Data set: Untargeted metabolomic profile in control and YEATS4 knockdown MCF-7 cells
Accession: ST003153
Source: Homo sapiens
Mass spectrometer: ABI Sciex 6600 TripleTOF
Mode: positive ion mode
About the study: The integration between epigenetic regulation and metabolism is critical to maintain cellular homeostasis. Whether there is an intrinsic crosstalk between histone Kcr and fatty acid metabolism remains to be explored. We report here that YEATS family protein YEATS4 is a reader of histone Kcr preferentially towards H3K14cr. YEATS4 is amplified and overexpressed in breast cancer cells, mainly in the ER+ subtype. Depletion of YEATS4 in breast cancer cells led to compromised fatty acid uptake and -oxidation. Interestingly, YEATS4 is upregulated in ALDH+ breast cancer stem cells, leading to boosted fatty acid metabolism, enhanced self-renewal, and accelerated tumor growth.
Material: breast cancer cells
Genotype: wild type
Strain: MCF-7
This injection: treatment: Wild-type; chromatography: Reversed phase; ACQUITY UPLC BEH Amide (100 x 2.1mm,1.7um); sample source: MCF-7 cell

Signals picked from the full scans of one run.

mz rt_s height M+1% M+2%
165.060 313 4.2e3 - -
144.106 313 6.9e3 10 -
182.087 313 5.1e3 - -
449.236 313 2.5e3 - -
208.177 314 1.9e3 - -
140.006 315 4.2e3 - -
288.213 315 2.8e3 14 -
71.954 316 2.5e3 - -
207.105 316 1.5e3 - -
102.094 317 6.0e3 - -
152.075 317 2.7e3 - -
988.517 318 1.1e4 48 13
150.062 318 3.4e3 - -
353.948 318 1.6e3 - -
130.090 318 1.5e3 - -
123.059 319 5.0e3 - -
133.036 319 2.8e3 - -
129.070 319 2.1e3 - -
729.810 319 2.1e3 56 -
327.019 319 2.0e3 - -
494.760 319 1.9e3 63 -
748.787 319 1.7e3 71 -
408.213 319 1.7e3 - -
345.028 319 1.6e3 - -
84.082 319 1.4e3 - -
1026.476 319 1.4e3 50 -
241.164 319 6.8e3 - -
148.047 319 5.4e3 - -
250.997 319 5.2e3 - -
305.136 319 4.8e3 - -
169.139 319 1.6e3 - -
826.835 319 1.5e3 112 -
244.102 319 1.4e3 - -
147.084 319 1.4e3 - -
86.098 319 1.4e3 - -
136.066 320 8.4e3 7 -
205.093 320 3.6e3 17 -
227.122 320 2.7e3 - -
378.148 320 2.5e3 36 -
807.858 320 2.5e3 82 -
722.803 320 2.2e3 78 -
217.115 320 2.0e3 - -
295.139 320 1.8e3 - -
489.258 320 1.5e3 - -
146.086 320 1.5e3 - -
289.060 321 7.2e3 - -
936.498 321 3.1e3 45 -
160.102 321 2.8e3 - -
587.219 321 2.7e3 66 -
192.109 321 1.3e3 - -
502.127 322 8.8e3 21 11
184.079 322 8.6e3 7 -
245.159 322 7.3e3 12 -
256.079 322 7.1e3 - -
386.128 322 6.7e3 16 -
92.019 322 5.6e3 - -
248.133 322 3.9e3 - -
234.142 322 3.1e3 - -
185.945 322 3.1e3 - -
375.113 322 3.1e3 22 -
558.094 322 2.6e3 24 -
161.097 322 2.3e3 - -
446.152 322 2.1e3 25 25
198.096 322 2.1e3 - -
144.070 322 2.0e3 - -
369.228 322 1.7e3 - -
112.026 322 1.5e3 - -
898.539 322 1.5e3 39 -
225.071 322 1.5e3 - -
566.289 322 1.4e3 - -
397.093 322 1.4e3 23 -
1028.419 322 1.4e3 - -
1135.477 322 1.3e3 48 -
222.037 322 1.3e3 - -
68.052 323 1.2e4 - -
175.125 323 8.4e3 - -
156.082 323 6.7e3 - -
443.232 323 3.2e3 - -
481.189 323 3.2e3 - -
213.131 323 2.2e3 - -
217.057 324 1.2e4 - -
188.030 324 5.8e3 - -
128.006 324 3.7e3 - -
335.108 324 2.9e3 - -
155.087 324 2.7e3 - -
169.034 324 2.2e3 - -
500.293 324 2.0e3 30 -
143.121 324 2.5e3 - -
239.041 324 1.6e3 - -
215.146 325 4.9e3 19 -
330.152 325 3.9e3 - -
295.113 325 3.2e3 - -
339.071 325 2.4e3 - -
402.175 325 1.8e3 - -
525.307 326 1.2e4 27 -
301.114 326 1.2e4 16 9
825.417 326 9.8e3 31 -
563.261 326 6.7e3 33 -
694.344 326 6.3e3 34 -
394.233 326 5.5e3 - -
